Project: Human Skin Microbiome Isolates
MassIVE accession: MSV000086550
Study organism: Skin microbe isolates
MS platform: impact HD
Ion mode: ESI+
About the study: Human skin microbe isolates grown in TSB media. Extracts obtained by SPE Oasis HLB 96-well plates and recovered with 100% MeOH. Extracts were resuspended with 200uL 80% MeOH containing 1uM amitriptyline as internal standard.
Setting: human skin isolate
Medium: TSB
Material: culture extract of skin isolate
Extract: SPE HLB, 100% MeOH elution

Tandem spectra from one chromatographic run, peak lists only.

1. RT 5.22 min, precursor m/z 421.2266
High [>33%]: 421.227; 321.133; 146.958; 221.038
Mid [8-33%]: 203.026; 322.137
Low [<8%]: 130.977; 141.066; 148.988; 222.040; 323.138; 419.181; 167.000; 147.961; 241.164; 164.974; 393.962; 223.044

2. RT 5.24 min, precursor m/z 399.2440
High [>33%]: 283.251
Mid [8-33%]: 307.121; 284.253
Low [<8%]: 148.988; 115.009; 199.054; 105.005; 308.123; 98.955; 130.977; 101.067; 341.094; 142.986; 359.111; 397.176; 166.998; 102.023; 307.047

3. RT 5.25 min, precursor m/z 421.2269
High [>33%]: 421.226; 321.134; 146.958; 221.038
Mid [8-33%]: 203.026; 148.991; 322.137; 130.977
Low [<8%]: 164.971; 141.063; 105.004; 98.945; 222.040; 167.001; 112.966; 147.958; 140.046

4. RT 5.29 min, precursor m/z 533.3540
High [>33%]: 533.354
Mid [8-33%]: 421.224; 531.360
Low [<8%]: 404.200; 422.229; 530.338; 385.168; 291.080; 531.265; 217.120; 403.179

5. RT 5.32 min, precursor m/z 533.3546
High [>33%]: 533.354
Mid [8-33%]: 531.359; 421.226
Low [<8%]: 404.194; 422.229; 531.308; 530.354; 385.179; 405.201; 283.249; 228.955; 130.978

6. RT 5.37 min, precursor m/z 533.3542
High [>33%]: 533.353
Mid [8-33%]: 421.227
Low [<8%]: 531.360; 404.198; 422.228; 530.361; 229.138; 278.157; 70.033; 171.040; 423.252

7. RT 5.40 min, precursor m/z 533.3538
High [>33%]: 533.353
Mid [8-33%]: 421.224
Low [<8%]: 404.197; 531.362; 422.228; 278.159; 405.202; 530.347; 385.166; 411.173; 120.053

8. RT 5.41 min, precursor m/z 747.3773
High [>33%]: 747.377
Low [<8%]: 691.314; 537.303; 211.061; 195.064; 730.375; 568.283; 518.283; 489.278; 534.277; 371.159; 731.381; 569.289; 517.276; 692.315; 353.150; 583.252; 584.260

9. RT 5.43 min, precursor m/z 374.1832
High [>33%]: 374.184; 358.170; 365.682; 358.671
Mid [8-33%]: 349.666; 366.182; 149.072; 359.171; 344.155; 283.250; 346.654; 366.684; 350.171; 211.061; 350.666
Low [<8%]: 359.667; 344.655; 357.182

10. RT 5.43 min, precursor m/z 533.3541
High [>33%]: 533.354
Mid [8-33%]: 421.225
Low [<8%]: 404.197; 422.228; 531.365; 278.155; 531.337; 411.674; 423.233; 530.356; 412.178; 252.112; 309.263; 292.074

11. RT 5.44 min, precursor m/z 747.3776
High [>33%]: 747.377
Low [<8%]: 568.286; 211.061; 518.281; 195.065; 691.315; 537.301; 730.375; 692.319; 489.279; 731.379; 353.149; 534.277; 569.284; 517.273; 371.162; 538.305; 535.285

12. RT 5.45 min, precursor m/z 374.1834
High [>33%]: 358.169; 374.183; 365.681; 358.671
Mid [8-33%]: 366.183; 149.073; 359.171; 349.668; 344.154; 344.654; 366.684; 283.250; 350.169; 346.151
Low [<8%]: 342.152; 357.181; 148.065; 195.064

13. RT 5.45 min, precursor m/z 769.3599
High [>33%]: 769.358
Mid [8-33%]: 752.353; 753.358; 509.452; 558.275; 751.346
Low [<8%]: 574.269; 556.256; 754.359; 559.276; 510.460; 557.265; 543.254; 755.364; 590.264; 695.289; 575.275; 766.396

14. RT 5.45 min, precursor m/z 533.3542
High [>33%]: 533.355
Mid [8-33%]: 421.225
Low [<8%]: 404.199; 531.357; 411.165; 311.282; 278.158; 405.212; 423.233; 310.273; 246.966; 422.232; 374.183; 341.300; 292.064; 402.670; 411.666; 530.352

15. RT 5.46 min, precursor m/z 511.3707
High [>33%]: 252.072; 206.064; 224.075; 234.061; 509.310; 178.066
Mid [8-33%]: 364.201; 207.066; 253.077; 161.038; 163.052; 455.197; 508.325; 341.296; 336.210; 311.283; 179.070
Low [<8%]: 309.268

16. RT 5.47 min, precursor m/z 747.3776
High [>33%]: 747.377
Low [<8%]: 568.283; 537.303; 730.379; 211.060; 195.067; 691.315; 518.280; 692.319; 534.279; 569.289; 517.273; 489.279; 353.151; 538.306; 731.380; 584.263; 196.071

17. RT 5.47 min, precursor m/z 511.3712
High [>33%]: 252.071; 206.064; 509.310; 224.076; 234.061; 178.066
Mid [8-33%]: 311.284; 364.202; 253.074; 161.038; 225.079; 341.297; 455.198; 207.066
Low [<8%]: 163.055; 251.088; 189.036; 235.062

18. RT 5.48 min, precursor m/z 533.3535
High [>33%]: 533.353
Mid [8-33%]: 311.284; 421.225
Low [<8%]: 404.197; 531.371; 422.226; 278.163; 309.092; 531.308; 405.199; 309.270; 176.973; 129.075; 291.085; 411.167

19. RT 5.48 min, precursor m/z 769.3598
High [>33%]: 769.357; 509.452
Mid [8-33%]: 510.457; 752.349; 751.349
Low [<8%]: 574.264; 753.356; 427.143; 558.268; 511.468; 556.257; 559.284; 406.288; 754.374; 543.260; 300.252; 95.055; 455.195

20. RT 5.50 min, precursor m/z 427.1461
High [>33%]: 427.145; 309.265
Mid [8-33%]: 310.275; 327.277; 311.284; 324.321
Low [<8%]: 109.072; 171.049; 98.955

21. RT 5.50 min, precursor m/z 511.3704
High [>33%]: 311.284; 252.072; 206.063; 509.312
Mid [8-33%]: 224.075; 234.060; 178.066; 312.288; 364.204
Low [<8%]: 161.039; 235.054; 207.065; 189.034; 163.053; 253.076; 225.079; 190.033; 179.067

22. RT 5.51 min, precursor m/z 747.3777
High [>33%]: 747.377
Mid [8-33%]: 311.286; 194.984; 634.277
Low [<8%]: 312.287; 510.290; 730.371; 195.068; 691.315; 455.209; 532.318

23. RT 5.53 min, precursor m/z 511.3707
High [>33%]: 252.072; 311.282; 206.063; 509.310; 234.060; 224.076; 178.065
Mid [8-33%]: 312.288; 163.055; 207.068; 161.037; 189.033
Low [<8%]: 256.251; 253.072; 364.202; 160.053; 341.302; 508.310

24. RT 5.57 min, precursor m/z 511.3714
High [>33%]: 311.284; 252.072
Mid [8-33%]: 224.076; 206.063; 178.066; 509.312; 312.288; 234.062
Low [<8%]: 225.078; 163.055; 251.087; 133.039; 135.055; 161.040; 244.072; 189.036; 166.063; 364.210

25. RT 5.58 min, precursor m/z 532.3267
High [>33%]: 311.284
Mid [8-33%]: 312.285; 532.327; 421.224; 102.062; 408.339
Low [<8%]: 404.197; 171.048; 529.355; 422.211; 176.991

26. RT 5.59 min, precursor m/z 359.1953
High [>33%]: 195.065; 138.997; 153.015
Mid [8-33%]: 162.080; 343.166; 133.076; 161.075; 167.067; 167.030
Low [<8%]: 196.068; 140.000; 105.041; 194.054; 180.039; 140.990; 193.050; 134.084; 179.033

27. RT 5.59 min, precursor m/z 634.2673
High [>33%]: 311.284; 634.265; 510.280
Mid [8-33%]: 312.288; 204.013; 368.344; 511.278
Low [<8%]: 142.913; 395.160; 369.350

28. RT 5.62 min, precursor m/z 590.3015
High [>33%]: 311.284
Mid [8-33%]: 312.290; 395.156
Low [<8%]: 244.068; 237.073; 396.164; 510.341

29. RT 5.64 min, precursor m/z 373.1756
High [>33%]: 195.065; 138.997; 153.014; 373.174
Mid [8-33%]: 162.081; 161.074; 149.073; 133.076; 196.070; 179.085; 177.071; 178.078; 181.047
Low [<8%]: 193.049; 209.045; 119.060; 167.067; 135.055

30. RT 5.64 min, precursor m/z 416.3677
High [>33%]: 311.284; 132.077; 416.367
Mid [8-33%]: 312.286; 150.089; 114.065; 133.080
Low [<8%]: 88.045; 313.289; 373.176; 70.030; 283.249; 195.063; 119.057; 71.052
